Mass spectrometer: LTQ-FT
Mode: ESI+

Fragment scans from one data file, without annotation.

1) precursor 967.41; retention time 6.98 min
strong (above 33% of base peak):
613.83; 967.42

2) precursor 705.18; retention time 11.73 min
strong (above 33% of base peak):
525.30; 543.31
medium (8-33%):
363.10; 381.22

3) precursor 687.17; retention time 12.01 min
strong (above 33% of base peak):
525.22
medium (8-33%):
363.20

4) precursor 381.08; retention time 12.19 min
strong (above 33% of base peak):
201.02; 218.98; 291.14
medium (8-33%):
290.51

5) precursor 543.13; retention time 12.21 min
strong (above 33% of base peak):
381.13
medium (8-33%):
363.12
weak (below 8%):
453.18

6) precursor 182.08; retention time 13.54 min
strong (above 33% of base peak):
165.05
medium (8-33%):
135.96

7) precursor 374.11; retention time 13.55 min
strong (above 33% of base peak):
181.95
medium (8-33%):
164.99
weak (below 8%):
118.79; 135.88; 146.93; 355.22; 356.18

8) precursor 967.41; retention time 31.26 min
strong (above 33% of base peak):
701.07; 967.40

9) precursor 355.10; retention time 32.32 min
strong (above 33% of base peak):
163.02
weak (below 8%):
144.96

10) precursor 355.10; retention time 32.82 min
strong (above 33% of base peak):
162.92
weak (below 8%):
144.91; 192.00

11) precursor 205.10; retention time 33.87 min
strong (above 33% of base peak):
188.01

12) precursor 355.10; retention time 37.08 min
strong (above 33% of base peak):
162.90
weak (below 8%):
144.92

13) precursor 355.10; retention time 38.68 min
strong (above 33% of base peak):
162.92
medium (8-33%):
192.95
weak (below 8%):
144.91

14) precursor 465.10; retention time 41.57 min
strong (above 33% of base peak):
303.11
medium (8-33%):
304.14

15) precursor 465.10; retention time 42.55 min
strong (above 33% of base peak):
303.08

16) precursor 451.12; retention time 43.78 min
strong (above 33% of base peak):
289.16

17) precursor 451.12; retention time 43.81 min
strong (above 33% of base peak):
289.07
weak (below 8%):
433.15

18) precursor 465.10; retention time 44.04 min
strong (above 33% of base peak):
289.04
weak (below 8%):
303.06; 429.12; 447.14

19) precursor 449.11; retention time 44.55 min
strong (above 33% of base peak):
287.09
medium (8-33%):
288.11

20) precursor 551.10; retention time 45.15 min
strong (above 33% of base peak):
303.10
weak (below 8%):
345.14; 533.24

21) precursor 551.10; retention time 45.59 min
strong (above 33% of base peak):
303.12
weak (below 8%):
533.17

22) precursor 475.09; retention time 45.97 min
strong (above 33% of base peak):
162.92
medium (8-33%):
283.09; 301.15; 325.01
weak (below 8%):
144.97; 174.97; 269.12; 295.01; 324.28; 457.17

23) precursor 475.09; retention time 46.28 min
strong (above 33% of base peak):
162.92; 301.15; 324.98
medium (8-33%):
283.11; 457.17
weak (below 8%):
144.88; 269.13; 295.09; 324.24; 456.42

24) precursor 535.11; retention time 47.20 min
strong (above 33% of base peak):
287.10
medium (8-33%):
449.09
weak (below 8%):
491.23; 517.13

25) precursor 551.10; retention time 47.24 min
strong (above 33% of base peak):
303.07

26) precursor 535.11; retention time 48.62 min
strong (above 33% of base peak):
287.05

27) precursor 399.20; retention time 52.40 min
strong (above 33% of base peak):
237.10
weak (below 8%):
185.01

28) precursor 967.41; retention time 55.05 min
strong (above 33% of base peak):
967.41
medium (8-33%):
949.76
weak (below 8%):
401.26; 794.85

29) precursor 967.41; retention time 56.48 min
strong (above 33% of base peak):
967.43
medium (8-33%):
642.47
weak (below 8%):
676.95

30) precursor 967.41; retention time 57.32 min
strong (above 33% of base peak):
967.44
weak (below 8%):
761.09; 873.42; 903.05

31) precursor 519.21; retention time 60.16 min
strong (above 33% of base peak):
433.39; 475.07; 501.18
medium (8-33%):
361.19; 394.51; 421.23; 448.78; 473.01; 487.84; 499.45

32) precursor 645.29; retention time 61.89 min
strong (above 33% of base peak):
613.30
medium (8-33%):
492.31
weak (below 8%):
448.24; 460.27; 480.29; 490.34; 522.23; 546.42; 595.33; 627.44

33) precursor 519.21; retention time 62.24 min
strong (above 33% of base peak):
501.19
medium (8-33%):
251.32; 259.34; 269.34; 385.61; 415.16; 417.43; 432.97; 445.63; 491.55

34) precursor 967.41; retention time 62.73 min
strong (above 33% of base peak):
882.18; 958.42; 967.45
medium (8-33%):
757.46; 786.60
weak (below 8%):
698.00

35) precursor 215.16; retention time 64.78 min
strong (above 33% of base peak):
197.02
medium (8-33%):
179.09
weak (below 8%):
161.10

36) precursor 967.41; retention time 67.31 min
strong (above 33% of base peak):
966.78; 967.42

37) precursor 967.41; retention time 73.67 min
strong (above 33% of base peak):
967.43
medium (8-33%):
908.85
weak (below 8%):
641.70

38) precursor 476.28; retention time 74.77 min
strong (above 33% of base peak):
335.28
weak (below 8%):
458.33

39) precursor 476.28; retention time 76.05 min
strong (above 33% of base peak):
335.30; 458.19
medium (8-33%):
261.33; 415.28
weak (below 8%):
243.25; 304.25

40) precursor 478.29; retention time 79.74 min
strong (above 33% of base peak):
337.31
weak (below 8%):
460.20

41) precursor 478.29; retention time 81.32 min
strong (above 33% of base peak):
337.36; 460.24
weak (below 8%):
245.31; 263.23; 306.34; 417.12

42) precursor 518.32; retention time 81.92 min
strong (above 33% of base peak):
183.95; 500.48

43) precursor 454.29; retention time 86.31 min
strong (above 33% of base peak):
313.31; 436.19
weak (below 8%):
393.24

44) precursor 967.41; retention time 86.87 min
strong (above 33% of base peak):
824.74; 967.41

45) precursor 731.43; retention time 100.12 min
strong (above 33% of base peak):
453.30; 519.41
medium (8-33%):
731.63
